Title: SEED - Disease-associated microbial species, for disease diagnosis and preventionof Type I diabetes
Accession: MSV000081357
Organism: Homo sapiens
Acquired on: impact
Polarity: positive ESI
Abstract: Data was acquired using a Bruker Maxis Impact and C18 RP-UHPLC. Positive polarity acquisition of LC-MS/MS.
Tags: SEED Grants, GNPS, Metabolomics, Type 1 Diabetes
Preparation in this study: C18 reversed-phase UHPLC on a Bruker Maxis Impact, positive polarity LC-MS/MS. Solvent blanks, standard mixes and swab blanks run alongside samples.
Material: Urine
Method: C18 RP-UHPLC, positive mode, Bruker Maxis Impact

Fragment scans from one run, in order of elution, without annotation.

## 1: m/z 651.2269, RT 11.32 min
226.955:6 243.944:3 337.109:100 338.113:23 648.116:28 648.450:28 648.784:18 649.121:10 649.453:6 649.644:7

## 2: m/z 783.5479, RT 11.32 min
158.967:3 226.954:10 265.968:5 667.459:6 667.804:9 668.137:5 760.523:3 762.767:4 763.020:3 763.264:4 764.206:16 764.536:25 764.872:21 765.204:8 765.535:5 779.546:4 779.874:15 780.207:12 780.540:6 780.880:4 781.530:5 783.549:100

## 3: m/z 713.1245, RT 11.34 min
226.956:4 265.965:3 667.464:100 667.799:94 668.134:52 668.466:28 668.799:10 669.137:3 686.810:8 687.145:11 687.482:8 687.822:4 693.215:3 709.750:4 709.994:3 710.624:3 710.755:4 710.818:34 711.154:38 711.486:35

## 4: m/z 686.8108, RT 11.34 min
667.465:100 667.799:99 668.134:57 668.469:23 668.801:8 686.812:15

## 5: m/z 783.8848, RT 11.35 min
226.955:6 243.947:2 265.967:2 467.314:2 667.469:3 667.801:5 668.473:1 760.537:1 764.204:15 764.537:15 764.871:12 765.206:5 765.542:3 779.872:3 780.204:11 780.543:8 780.878:3 781.199:2 781.271:1 781.533:3 782.306:2 783.886:100

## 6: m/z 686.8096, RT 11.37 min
667.465:100 667.799:98 668.134:57 668.467:24 668.802:6 686.812:25

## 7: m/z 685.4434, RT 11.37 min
667.465:100 667.799:85 668.134:41 668.466:9 682.207:4 682.465:4 685.443:36

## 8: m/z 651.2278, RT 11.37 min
158.966:3 226.954:7 337.110:100 338.113:26 339.116:3 648.118:12 648.453:15 648.787:8 648.942:5 649.124:5 649.189:5 649.450:4 649.646:7 649.686:7

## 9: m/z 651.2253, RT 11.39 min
226.954:7 337.109:100 338.112:26 648.117:10 648.452:11 648.787:7 648.937:5 649.119:4 649.189:6 649.440:11 649.649:8

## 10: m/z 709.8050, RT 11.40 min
158.968:5 226.955:9 365.141:49 366.145:13 667.396:5 667.463:100 667.800:97 668.134:53 668.468:16 668.803:10 686.142:25 686.473:16 686.810:69 687.146:73 687.477:39 687.816:19 688.155:8 693.221:5 706.485:7 707.493:21 707.736:5 707.972:4

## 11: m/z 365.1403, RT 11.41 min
90.978:62 105.037:4 158.965:40 161.021:3 163.077:3 226.955:17 243.100:3 363.216:5 365.139:100

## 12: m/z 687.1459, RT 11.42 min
667.463:72 667.798:70 668.132:35 668.465:15 668.797:5 685.442:4 687.144:100

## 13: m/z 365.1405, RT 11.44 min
90.978:70 158.967:44 226.954:13 243.107:6 363.184:2 365.140:100

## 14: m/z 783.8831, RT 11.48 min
158.967:1 226.955:3 265.967:1 438.290:1 467.309:1 764.199:3 764.535:2 764.867:3 765.198:3 765.537:2 765.867:1 779.871:4 780.207:11 780.541:7 780.872:4 781.206:2 781.277:1 781.535:2 781.854:1 782.194:1 782.293:1 783.883:100

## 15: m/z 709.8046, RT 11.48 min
365.141:17 366.145:3 667.462:8 667.797:6 668.129:5 686.137:5 686.473:7 686.811:89 687.144:100 687.481:65 687.813:32 688.147:17 688.484:4 707.492:7 707.725:5 707.975:4 708.228:3

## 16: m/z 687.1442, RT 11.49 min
667.462:5 667.797:5 668.131:2 668.464:1 685.446:1 687.144:100

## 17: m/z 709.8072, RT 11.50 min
365.140:10 667.465:4 667.796:3 686.134:4 686.478:3 686.809:96 687.144:100 687.479:68 687.813:35 688.146:13 688.477:4 707.489:7 707.726:7 707.973:5

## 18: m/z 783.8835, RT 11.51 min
158.967:1 226.954:3 265.965:1 409.273:1 467.318:1 687.146:1 764.207:1 764.524:2 764.865:2 765.197:2 765.527:2 765.862:1 779.551:1 779.868:4 780.204:9 780.537:6 780.871:3 781.024:1 781.205:1 781.852:1 782.195:1 783.883:100

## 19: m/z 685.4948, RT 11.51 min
351.230:10 409.269:13 438.294:18 447.298:13 496.334:12 525.357:14 563.382:14 621.423:11 667.462:100 667.794:99 668.132:37 668.464:13 679.463:17 681.958:20 682.141:13 682.205:32 682.460:41 682.601:10 682.701:12 682.960:12 683.440:10

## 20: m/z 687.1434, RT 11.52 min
667.464:2 667.797:2 668.129:1 687.144:100

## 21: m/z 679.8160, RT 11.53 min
226.953:7 337.108:49 338.114:8 351.230:6 365.140:100 366.144:25 380.250:8 389.257:8 409.272:8 409.774:6 438.294:9 438.793:6 447.296:11 467.314:10 496.333:10 525.361:9 676.486:7 676.796:21 677.128:28 677.464:24 677.801:11 678.196:10

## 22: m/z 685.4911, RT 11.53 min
389.255:18 409.272:28 438.292:39 438.794:21 447.301:30 467.316:28 496.335:28 505.340:25 525.361:23 554.377:19 621.420:23 667.461:100 667.797:90 668.132:42 679.469:38 681.959:39 682.203:41 682.457:52 682.703:35 683.462:17 683.685:17 683.919:17

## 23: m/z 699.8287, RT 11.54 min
117.092:9 158.966:31 175.135:8 226.954:100 331.215:9 362.929:12 389.254:13 409.272:9 438.293:10 447.296:13 467.318:8 505.336:16 563.377:14 621.424:16 679.466:18 680.474:11 696.470:19 696.717:21 696.815:9 696.972:17 697.222:8 697.483:14

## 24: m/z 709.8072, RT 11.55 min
365.141:6 686.810:95 687.144:100 687.479:68 687.813:33 688.147:14 688.483:4 707.492:4 707.728:4 707.976:3

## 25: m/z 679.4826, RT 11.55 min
226.957:9 337.109:48 338.109:8 351.228:8 365.139:100 366.142:24 380.251:8 389.257:10 409.273:14 409.774:13 438.293:18 447.300:11 467.312:17 496.335:11 525.359:7 554.374:8 675.990:12 676.502:8 676.791:17 677.131:14 677.456:13 677.798:7

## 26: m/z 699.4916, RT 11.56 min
117.093:11 158.966:23 226.954:100 313.201:11 362.931:16 389.255:20 409.275:12 438.294:15 447.295:26 496.340:10 505.340:18 563.381:19 621.427:27 679.463:34 680.467:20 696.471:27 696.716:22 696.814:12 696.970:23 697.147:16 697.223:12 697.480:16

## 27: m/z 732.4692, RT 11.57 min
226.953:12 686.809:100 687.143:91 687.479:68 687.813:36 688.147:17 688.485:4 706.152:4 706.824:5 718.494:5 718.733:5 718.985:5 719.240:4 729.489:10 729.741:8 729.991:8 730.167:33 730.239:7 730.500:44 730.835:27

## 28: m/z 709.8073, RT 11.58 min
365.141:5 686.810:92 687.144:100 687.479:67 687.813:33 688.147:13 688.483:4

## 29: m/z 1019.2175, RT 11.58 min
158.966:1 226.954:3 430.919:1 447.294:1 498.899:1 563.381:1 738.502:1 795.546:1 911.646:1 990.194:1 1019.220:100

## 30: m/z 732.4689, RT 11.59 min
226.954:13 686.809:96 687.144:100 687.478:52 687.815:28 688.149:13 688.480:5 706.152:3 718.731:5 729.485:7 729.739:6 729.992:10 730.167:25 730.236:6 730.499:39 730.832:24

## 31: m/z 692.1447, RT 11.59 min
158.966:4 216.925:8 226.953:11 667.461:20 667.798:23 668.134:11 668.463:3 687.149:5 687.473:11 687.811:11 688.145:30 688.481:100 688.815:52 688.955:4 689.150:13 689.208:4 689.467:7 689.708:6 689.958:4 690.614:4 692.135:13

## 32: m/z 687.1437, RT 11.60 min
686.137:1 686.473:1 686.809:94 686.997:1 687.143:100 687.477:64

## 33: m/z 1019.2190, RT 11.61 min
158.966:1 226.954:3 265.967:1 337.106:1 362.929:1 1017.303:1 1017.714:1 1019.219:100

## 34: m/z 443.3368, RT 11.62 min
107.970:3 179.071:4 259.043:5 315.101:4 389.174:4 441.337:5 443.337:100

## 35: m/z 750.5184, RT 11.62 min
158.967:7 226.953:14 265.965:4 341.060:4 686.808:36 687.143:33 687.483:17 687.815:5 706.491:6 729.984:6 730.503:10 730.832:6 731.184:4 731.511:4 747.502:6 747.753:6 748.000:7 748.246:8 748.530:18 748.632:3 748.662:4 750.520:100

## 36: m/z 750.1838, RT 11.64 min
158.967:4 226.953:11 686.809:29 687.144:23 687.481:13 687.817:6 706.162:4 729.738:3 729.992:3 730.161:5 730.502:13 730.842:4 731.172:5 747.241:4 747.500:7 747.575:4 747.747:9 748.004:5 748.253:6 748.538:20 748.659:5 750.184:100

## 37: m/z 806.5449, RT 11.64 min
158.964:3 226.954:16 265.964:10 362.932:5 686.800:6 687.146:7 783.549:83 783.882:100 784.215:69 784.550:41 784.882:15 785.228:6 788.023:4 788.275:4 788.522:5 802.899:5 803.228:4 803.563:7 804.219:6 804.550:7 804.883:5

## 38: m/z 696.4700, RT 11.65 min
117.092:24 157.125:18 175.135:18 226.955:23 331.209:20 371.243:18 380.251:27 389.255:51 409.274:25 438.293:40 447.299:61 467.317:37 496.335:34 505.337:38 525.356:21 563.383:54 621.420:45 679.467:69 680.469:28 681.464:15 693.473:15 696.475:100

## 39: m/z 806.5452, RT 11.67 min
158.964:3 226.954:21 265.966:16 401.939:4 686.807:4 687.144:9 687.478:3 783.547:87 783.883:100 784.215:82 784.550:49 784.882:19 785.218:9 802.886:5 803.233:7 803.566:4 803.899:5 804.214:6 804.544:6 804.880:4

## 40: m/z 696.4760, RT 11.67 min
117.092:28 175.135:20 226.955:27 313.201:17 331.212:15 380.249:20 389.258:41 409.274:31 438.291:26 438.794:14 447.299:47 448.299:13 467.315:33 496.336:32 496.838:13 505.338:43 525.359:25 563.382:32 621.423:51 679.464:66 680.468:17 696.475:100

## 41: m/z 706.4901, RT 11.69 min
226.953:7 365.139:3 686.809:96 687.143:100 687.478:56 687.812:24 688.146:8 688.481:3 706.491:19

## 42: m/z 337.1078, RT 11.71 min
335.186:13 335.220:3 337.107:100

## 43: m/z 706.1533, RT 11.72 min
158.966:3 226.953:12 365.139:5 686.809:97 687.143:100 687.478:59 687.812:25 688.143:8 706.155:52

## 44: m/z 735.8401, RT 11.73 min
158.966:4 226.953:15 686.810:56 687.144:100 687.478:63 687.812:30 688.143:13 688.491:4 732.986:5 733.244:4 733.481:5 735.841:46

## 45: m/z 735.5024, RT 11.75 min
158.965:5 226.954:17 265.965:5 686.808:71 687.143:100 687.479:61 687.812:35 688.144:9 732.998:4 733.237:10 733.488:9 733.748:5 733.987:3 735.506:39

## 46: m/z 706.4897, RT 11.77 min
158.966:2 226.953:8 365.140:4 686.808:57 687.143:58 687.477:32 687.811:14 688.146:5 706.490:100

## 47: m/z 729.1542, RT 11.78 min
226.955:4 686.809:36 687.141:45 687.477:25 687.811:7 705.484:8 705.817:11 706.155:98 706.490:100 706.827:71 707.160:33 707.495:16 707.825:3 725.988:5 726.233:4 726.518:6 726.737:3 727.024:6

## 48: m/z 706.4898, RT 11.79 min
158.966:1 226.954:4 365.139:2 686.807:25 687.142:25 687.476:14 687.810:5 688.146:2 704.511:1 706.489:100

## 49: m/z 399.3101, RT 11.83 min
90.978:4 129.988:11 261.116:2 397.292:4 399.310:100

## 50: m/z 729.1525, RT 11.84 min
686.808:5 687.140:6 706.155:100 706.489:97 706.824:65 707.157:32 707.491:14 707.827:5

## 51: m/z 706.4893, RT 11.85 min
158.965:1 226.954:2 365.140:1 686.807:4 687.142:4 687.478:3 687.812:1 704.507:1 706.489:100

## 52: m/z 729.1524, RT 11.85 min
687.139:3 706.154:100 706.489:96 706.824:67 707.158:36 707.494:14 707.827:6

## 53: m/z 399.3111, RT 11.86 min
86.000:2 90.979:3 129.988:16 397.294:3 399.311:100

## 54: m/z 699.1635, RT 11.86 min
158.965:22 226.953:100 294.939:10 362.930:13 380.248:13 389.252:13 409.271:17 438.290:19 447.297:13 467.313:13 496.333:12 505.335:10 525.354:10 583.395:9 696.139:19 696.472:27 696.718:20 696.817:18 696.970:16 697.140:15 697.221:12 697.470:12

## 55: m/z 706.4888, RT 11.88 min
226.953:1 365.138:1 686.808:2 687.140:2 687.476:1 704.505:1 706.489:100

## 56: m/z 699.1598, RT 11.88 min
158.966:26 226.953:100 362.929:11 380.248:15 389.253:9 409.271:14 430.918:9 438.291:25 438.795:9 447.296:16 467.314:18 467.817:10 496.336:16 525.358:12 583.395:10 680.469:11 696.146:8 696.468:26 696.720:22 696.965:17 697.212:16 697.473:10

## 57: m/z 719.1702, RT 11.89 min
117.091:40 157.105:33 226.954:85 331.211:37 351.227:33 380.248:34 389.255:66 409.268:55 438.290:66 447.294:74 467.311:48 496.331:53 505.339:73 525.352:36 563.377:46 621.416:52 679.467:100 715.491:34 715.817:59 716.158:54 716.494:50 716.824:33

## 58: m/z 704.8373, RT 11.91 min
90.976:8 158.965:23 226.953:100 362.928:15 365.138:19 409.268:9 430.916:7 438.289:12 447.294:10 467.313:10 496.328:7 525.355:7 621.423:12 679.461:8 686.809:21 687.140:20 687.472:8 701.473:7 701.592:7

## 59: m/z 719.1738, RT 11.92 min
117.091:55 226.955:84 243.945:41 380.247:36 389.251:64 409.269:71 438.295:61 447.298:88 467.315:62 467.818:43 496.333:32 505.339:70 525.353:36 563.377:66 621.421:65 622.427:36 679.466:100 680.466:42 715.486:49 715.820:57 716.154:80 716.491:41

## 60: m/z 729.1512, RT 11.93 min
706.154:99 706.489:100 706.823:68 707.157:34 707.492:15 707.826:6

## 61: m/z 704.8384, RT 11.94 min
158.965:19 226.953:100 362.929:16 365.137:18 389.253:8 409.273:9 430.917:10 438.291:10 447.294:9 467.312:13 496.332:11 525.356:10 563.380:9 679.462:8 686.808:15 687.138:17 701.476:8

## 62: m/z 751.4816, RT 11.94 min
226.954:4 706.154:77 706.489:100 706.825:65 707.157:36 707.491:14 707.821:4 725.499:4 725.844:5 733.243:6 733.497:5 733.742:3 749.510:22 749.843:27

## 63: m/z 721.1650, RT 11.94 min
117.092:30 175.134:33 226.952:64 380.250:31 380.753:27 389.251:51 409.271:39 409.769:28 438.292:50 438.790:28 447.294:56 467.309:38 467.816:25 496.331:35 505.338:53 525.353:28 563.377:39 621.419:65 679.461:62 680.466:34 706.152:32 721.164:100
